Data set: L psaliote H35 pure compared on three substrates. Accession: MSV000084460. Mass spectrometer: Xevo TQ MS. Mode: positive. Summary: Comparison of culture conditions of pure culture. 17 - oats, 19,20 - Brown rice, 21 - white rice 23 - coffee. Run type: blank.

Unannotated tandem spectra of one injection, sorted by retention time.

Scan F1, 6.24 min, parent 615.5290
# m/z	int
93.069	47
109.101	51
134.103	40
135.113	43
161.127	46
163.152	65
185.136	45
199.117	40
201.159	51
225.158	82
239.177	51
261.228	42
265.158	54
267.175	73
269.192	64
277.219	47
277.286	38
293.152	72
293.316	45
294.163	44
295.172	54
311.164	63
312.169	71
327.195	55
339.282	39
366.276	71
533.410	51
543.476	100
545.426	50
573.450	46
577.427	40
599.521	38

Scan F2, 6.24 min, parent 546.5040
# m/z	int
95.083	4
105.071	5
133.104	9
147.119	4
217.192	6
235.206	8
252.231	79
253.235	10
259.242	24
260.245	6
276.268	100
277.267	30
294.247	5
294.281	18
294.296	4
318.281	7
330.284	7
348.289	25
349.294	8
482.472	18
483.476	6
498.453	11
498.472	15
499.474	12
510.466	41
511.470	12
528.478	93
529.480	37
530.484	8

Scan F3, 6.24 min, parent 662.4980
# m/z	int
495.253	32
551.316	31
621.413	100
622.420	49

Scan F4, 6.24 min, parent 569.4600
# m/z	int
96.043	16
136.077	19
146.060	43
149.090	21
159.115	24
185.127	21
199.149	20
208.089	16
232.103	18
239.135	24
249.115	25
251.186	26
252.131	21
266.200	23
267.128	17
268.172	22
269.191	35
294.188	40
295.170	100
295.194	36
296.193	21
296.208	45
297.189	38
312.198	54
314.101	20
314.206	92
314.225	44
317.218	21
349.202	38
403.212	21
447.258	22
536.411	18
539.330	32
550.420	37
551.429	27
553.435	40

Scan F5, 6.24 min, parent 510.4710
# m/z	int
133.101	1
147.116	1
202.090	1
252.230	1
259.238	1
276.266	9
277.269	1
279.047	1
342.276	1
416.378	1
477.346	1
478.369	1
482.490	1
510.465	100

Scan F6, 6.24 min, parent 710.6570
# m/z	int
163.110	6
236.146	5
264.067	5
339.280	6
369.150	4
377.318	9
446.341	12
447.363	5
448.352	4
454.355	5
455.217	6
456.353	5
456.374	12
457.210	5
472.368	19
473.376	6
474.375	61
474.409	7
475.366	4
475.383	11
481.369	6
499.376	11
571.335	6
609.381	5
667.457	8
668.453	100
669.459	44
670.471	6

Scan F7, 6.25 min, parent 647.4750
# m/z	int
83.083	7
119.082	7
195.135	5
211.150	8
245.232	8
249.163	10
256.069	8
293.193	11
303.117	9
308.111	10
311.202	15
312.201	11
319.227	17
337.190	7
343.172	11
351.258	19
352.265	9
364.258	11
367.247	6
374.236	6
383.155	6
393.435	8
470.263	7
491.381	6
495.402	7
572.401	7
608.464	100
609.465	50
615.364	7
617.527	8
618.701	5
620.421	6
629.463	6
630.471	14

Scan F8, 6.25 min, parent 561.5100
# m/z	int
81.068	6
95.087	8
107.089	5
109.102	9
131.089	13
133.100	4
193.093	6
223.166	6
226.133	4
243.205	5
253.156	5
261.110	5
261.221	6
264.268	6
276.268	4
279.234	16
280.243	7
281.191	11
282.283	12
300.293	5
307.178	4
441.805	5
521.319	100
522.313	28
522.359	4
523.328	13
527.334	6
544.509	7
547.341	5

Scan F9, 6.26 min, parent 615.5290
# m/z	int
89.054	35
95.087	41
121.101	40
143.095	43
171.078	75
199.071	37
227.169	46
237.164	40
238.167	36
240.058	44
252.155	35
265.151	72
266.160	39
279.232	60
293.158	85
294.155	38
295.161	35
306.241	35
309.188	53
312.165	66
319.253	54
335.262	45
340.218	38
358.232	37
363.270	39
403.299	42
542.465	39
543.475	39
573.458	49
596.465	37
597.406	63
597.474	100
597.508	42
599.493	55
600.507	50

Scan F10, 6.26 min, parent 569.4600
# m/z	int
96.044	14
131.082	10
148.071	16
160.077	10
174.091	10
202.118	17
209.098	11
239.126	10
266.154	15
279.181	20
293.156	10
294.148	12
294.182	40
295.187	14
296.158	11
296.201	100
297.193	17
297.208	15
311.293	16
313.194	24
314.214	92
314.228	24
315.212	29
370.054	20
392.130	26
393.180	18
463.275	16
523.392	10
526.217	15
529.369	11
539.327	77
552.408	14
552.441	20
553.447	19

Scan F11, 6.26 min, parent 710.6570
# m/z	int
177.170	12
236.145	8
255.060	5
276.261	5
293.110	5
295.126	5
307.095	5
333.129	7
333.822	9
403.113	4
446.348	10
454.338	16
456.360	12
456.383	19
460.367	11
468.334	10
472.361	30
473.368	6
474.376	65
475.384	19
557.395	5
573.729	8
612.442	5
654.528	11
665.444	6
667.450	23
668.456	100
669.458	38
670.459	16
692.021	5
692.478	6
692.636	8
693.662	7
707.911	13

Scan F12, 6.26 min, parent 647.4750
# m/z	int
89.059	9
150.142	8
196.146	10
209.100	9
249.119	8
252.086	9
293.206	14
293.257	13
311.202	26
312.204	9
339.294	9
351.252	37
356.429	15
388.175	10
435.326	14
477.383	9
577.236	10
601.210	7
603.193	9
608.381	11
608.426	27
608.463	100
608.635	8
609.466	36
620.423	20
621.427	8
628.449	10
629.453	26
644.325	9
644.371	8

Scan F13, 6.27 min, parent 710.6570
# m/z	int
138.060	5
144.101	5
147.043	9
236.148	15
326.181	6
378.323	8
387.123	5
387.294	12
429.341	7
430.295	5
446.346	8
447.362	9
454.353	28
454.430	6
456.362	29
456.395	6
461.210	5
461.348	6
472.367	47
474.378	57
475.374	17
480.378	7
536.368	5
560.414	5
581.338	6
664.485	7
667.214	7
667.461	11
668.454	100
669.440	22
669.464	38
670.463	12
671.426	7
671.463	10
696.451	5

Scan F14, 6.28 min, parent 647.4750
# m/z	int
116.066	21
139.148	13
145.103	17
151.077	28
205.119	14
209.089	16
277.208	18
293.152	28
311.204	31
312.211	11
313.197	14
335.215	34
335.265	13
338.280	13
344.162	15
391.154	12
411.962	13
466.309	11
467.262	11
478.074	13
551.363	11
593.077	10
605.484	18
607.391	12
608.466	100
609.466	54
620.414	12
631.444	11
640.309	10

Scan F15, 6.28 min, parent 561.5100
# m/z	int
69.069	7
81.073	8
109.100	8
131.083	6
135.112	4
145.112	8
147.126	6
173.134	7
179.143	6
247.250	5
265.253	10
277.150	5
279.232	21
282.283	5
352.668	15
441.800	5
521.315	100
522.320	22
523.326	8
529.293	7
544.487	5
546.423	4

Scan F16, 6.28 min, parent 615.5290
# m/z	int
81.070	57
95.083	53
105.070	43
107.083	54
117.069	37
157.101	30
159.081	33
209.095	60
217.143	42
249.132	53
261.220	33
265.119	53
265.163	47
266.169	32
271.172	35
279.230	100
285.175	33
293.154	65
294.153	57
312.169	52
313.184	34
335.247	31
337.274	42
340.225	80
341.232	33
509.447	37
523.455	53
543.482	35
565.425	32
572.458	30
573.459	59
596.472	29
597.501	30
598.459	83
598.482	30
599.521	32

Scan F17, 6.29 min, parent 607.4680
# m/z	int
105.069	17
117.071	12
145.064	56
145.102	17
147.079	14
147.116	14
169.103	22
181.098	13
197.092	13
197.130	15
207.118	15
221.100	16
221.132	26
235.110	18
235.148	20
239.142	14
241.158	24
249.127	41
249.163	51
277.158	100
278.160	23
279.174	47
281.190	20
295.168	42
309.183	66
311.199	17
529.402	21
557.395	88
558.401	50
568.433	62
569.435	21
570.451	86
575.407	54
576.411	15
589.423	76
590.430	34

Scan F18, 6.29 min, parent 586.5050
# m/z	int
105.069	19
139.083	17
141.073	19
145.064	32
195.083	18
209.092	24
235.113	17
251.133	16
251.177	32
256.145	20
277.156	44
279.321	21
293.187	24
295.172	20
297.182	40
309.180	63
311.196	21
313.278	23
327.187	36
530.493	21
535.420	20
539.364	48
539.395	22
548.380	19
557.396	100
558.393	32
571.369	21

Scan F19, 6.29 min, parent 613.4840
# m/z	int
145.100	13
147.112	4
155.087	4
180.143	5
223.110	4
251.143	5
265.122	13
265.158	25
275.143	5
279.229	4
283.168	10
293.154	44
294.161	9
311.165	19
312.186	9
340.227	6
344.252	4
515.447	4
570.452	9
571.456	100
572.458	34
577.425	6
595.418	4
597.485	4
613.483	15

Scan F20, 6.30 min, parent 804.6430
# m/z	int
146.983	6
465.232	4
599.484	6
599.507	12
600.506	7
601.514	15
621.484	100
622.443	4
622.489	35
623.499	65
624.506	17
745.476	48
746.485	20
747.491	38
748.495	8

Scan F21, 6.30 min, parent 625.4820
# m/z	int
143.082	13
145.103	11
147.083	23
148.047	8
161.059	10
195.112	7
199.077	12
209.131	7
233.134	7
237.124	10
237.160	19
247.154	7
249.164	8
265.122	11
265.157	47
265.258	14
266.159	8
267.175	12
275.139	7
283.166	7
293.152	100
294.159	27
295.168	30
296.172	8
309.177	8
311.163	52
312.174	10
313.177	7
327.200	8
575.408	7
577.425	8
585.409	12
586.472	41
586.499	29
587.480	38
608.442	7

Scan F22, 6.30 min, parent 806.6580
# m/z	int
146.983	12
601.517	28
602.508	5
621.481	9
622.488	39
623.499	100
624.503	32
625.511	7
746.480	16
747.492	62
748.465	7
748.493	20

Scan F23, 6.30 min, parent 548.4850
# m/z	int
95.087	8
169.103	6
185.108	8
212.070	14
223.113	8
228.101	12
237.089	9
252.232	25
253.228	17
253.238	16
259.240	12
264.273	9
265.159	18
275.150	10
276.269	32
277.273	47
292.170	6
293.153	34
295.171	9
303.285	7
311.166	25
348.292	8
349.292	18
471.478	8
483.479	16
484.477	8
499.468	13
500.470	7
509.359	100
510.368	31
511.452	22
511.474	25
512.474	11
519.393	10
529.479	52
530.489	16

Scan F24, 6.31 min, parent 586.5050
# m/z	int
133.095	19
203.081	24
207.113	20
209.092	19
221.136	32
265.165	39
266.149	21
276.269	42
277.209	30
279.167	27
307.176	26
309.095	31
309.186	44
311.199	49
336.267	19
395.306	21
507.248	33
529.400	24
545.370	19
546.309	19
557.400	100
569.487	36
571.404	51
583.306	25

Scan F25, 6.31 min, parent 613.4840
# m/z	int
91.052	5
145.101	12
161.064	7
191.139	4
195.118	5
199.079	4
237.162	7
265.118	8
265.158	18
275.142	7
279.231	4
283.169	4
293.152	40
294.158	5
311.164	13
312.171	4
570.450	11
571.454	100
572.434	7
572.461	25
573.455	4
597.474	8
613.483	12

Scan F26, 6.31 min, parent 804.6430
# m/z	int
467.247	5
599.503	13
600.516	4
601.520	12
602.524	5
621.485	100
622.493	46
623.497	85
624.501	16
745.479	41
746.474	14
747.491	49
748.493	15

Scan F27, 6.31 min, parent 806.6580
# m/z	int
146.982	6
601.517	18
621.478	11
622.482	29
623.500	100
624.498	41
625.506	4
746.482	15
747.489	51
748.498	24
796.449	5

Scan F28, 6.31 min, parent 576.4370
# m/z	int
91.058	24
109.106	31
141.071	33
145.062	25
145.103	42
159.119	27
160.080	23
169.101	22
171.115	21
183.076	49
187.111	26
189.088	39
223.112	35
235.104	47
239.157	20
249.129	32
265.159	29
267.167	26
275.147	32
279.168	22
286.181	28
293.156	100
294.154	64
295.163	38
296.173	19
311.165	56
312.171	32
322.168	20
529.415	22
536.361	20
539.389	24
544.635	33
557.400	75
558.412	72
559.426	32
565.401	20

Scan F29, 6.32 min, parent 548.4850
# m/z	int
148.120	18
157.098	13
181.096	13
212.072	12
217.191	13
252.234	51
253.240	32
259.235	16
260.245	16
265.117	22
265.129	18
265.158	37
266.155	12
267.168	17
276.265	90
277.266	61
278.277	17
292.262	16
293.152	64
294.163	25
294.275	26
295.269	16
311.150	19
311.166	34
418.325	22
444.092	12
459.373	16
483.473	28
499.465	25
500.470	17
509.358	100
510.368	59
511.476	38
521.403	13
529.480	92
530.489	19

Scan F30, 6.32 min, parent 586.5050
# m/z	int
81.068	46
119.086	48
121.102	100
128.073	59
169.097	39
175.077	93
185.094	57
201.161	70
207.108	46
223.145	60
241.200	40
251.148	67
251.179	39
255.141	45
255.175	53
276.263	58
276.282	42
279.177	75
281.152	45
281.186	60
282.273	48
283.172	63
291.186	59
293.153	77
300.285	38
311.199	94
327.263	48
367.239	75
456.774	43
474.318	61
529.404	46
539.395	54
557.391	70
557.417	83

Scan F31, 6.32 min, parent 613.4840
# m/z	int
95.087	6
117.067	5
131.073	4
133.104	6
135.118	5
145.100	17
161.058	4
181.100	5
220.096	6
223.153	8
260.122	5
261.217	4
265.122	6
265.157	28
266.162	6
277.215	4
279.226	7
293.155	43
294.156	8
296.200	4
311.165	18
312.162	5
317.244	6
322.120	6
340.222	7
393.337	4
523.457	6
570.446	4
571.452	100
572.449	32
573.462	15
595.430	5
596.468	5
613.483	15

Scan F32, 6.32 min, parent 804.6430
# m/z	int
146.980	6
149.069	5
465.234	6
599.497	17
600.511	5
601.513	14
621.484	100
622.489	54
623.497	82
624.494	13
624.528	9
745.477	57
746.477	27
747.489	52
748.497	15

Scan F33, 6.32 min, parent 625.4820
# m/z	int
95.084	8
129.064	12
145.101	16
147.046	6
147.078	5
161.059	10
173.095	6
181.099	5
192.081	13
195.116	6
199.075	7
211.072	7
213.096	10
237.164	8
246.193	8
247.149	10
255.175	9
265.117	17
265.156	38
266.156	6
267.172	9
275.144	7
283.167	12
293.154	100
294.157	17
295.166	16
311.163	53
312.172	5
313.177	9
427.361	6
575.408	7
578.419	6
585.420	7
586.482	33
587.487	11
625.481	10

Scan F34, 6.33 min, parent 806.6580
# m/z	int
146.980	6
601.520	16
602.517	7
621.486	9
622.486	28
623.502	100
624.500	35
625.503	4
746.490	16
747.489	50
748.493	31

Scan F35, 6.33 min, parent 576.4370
# m/z	int
85.069	26
105.069	26
107.086	27
119.084	30
128.056	34
133.066	25
142.828	37
145.068	31
161.059	29
219.120	36
223.115	34
237.088	31
251.183	39
265.157	52
266.170	26
277.157	27
279.170	62
283.170	35
293.153	90
294.160	57
295.164	44
300.238	27
311.163	43
322.275	35
357.008	34
361.072	30
366.322	53
407.292	27
423.318	25
454.303	34
530.390	25
534.185	27
557.401	99
558.405	100
559.408	51
562.511	44

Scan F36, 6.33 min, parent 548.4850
# m/z	int
95.083	16
105.074	14
108.076	12
125.138	21
135.118	15
145.101	23
160.071	12
173.081	12
226.082	17
227.121	11
237.131	14
239.113	14
247.149	14
253.230	30
255.142	13
265.125	34
265.153	25
271.229	14
276.267	47
277.266	19
277.280	24
278.278	15
293.155	98
295.171	25
306.276	14
311.164	59
312.171	20
313.164	20
509.358	100
510.381	12
511.459	14
528.474	11
529.479	30
530.399	14
530.477	24
548.478	11

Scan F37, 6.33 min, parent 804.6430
# m/z	int
146.984	5
465.241	5
599.510	14
601.521	10
621.485	100
622.489	39
623.500	76
624.508	16
745.482	56
746.482	23
747.492	51
748.497	17

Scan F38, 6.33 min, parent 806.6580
# m/z	int
467.250	5
600.500	13
601.523	18
621.494	7
622.489	32
623.499	100
624.508	40
625.502	11
746.465	5
746.491	11
747.494	47
748.495	25
749.493	5

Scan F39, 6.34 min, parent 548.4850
# m/z	int
143.090	21
169.102	15
171.079	17
187.073	16
219.117	20
239.107	21
247.154	18
252.233	70
253.229	17
255.164	16
265.118	19
265.129	17
265.153	30
265.165	20
266.152	30
276.241	20
276.255	42
276.273	35
277.261	38
277.278	40
278.279	38
293.153	100
294.166	55
295.167	27
311.171	44
349.293	24
368.310	21
483.475	38
499.478	29
503.168	18
509.328	34
509.370	74
510.371	28
511.473	21
529.483	78
530.504	23

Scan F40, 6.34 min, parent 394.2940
# m/z	int
199.111	5
211.148	4
253.159	7
267.174	11
268.182	100
269.186	36
270.190	6
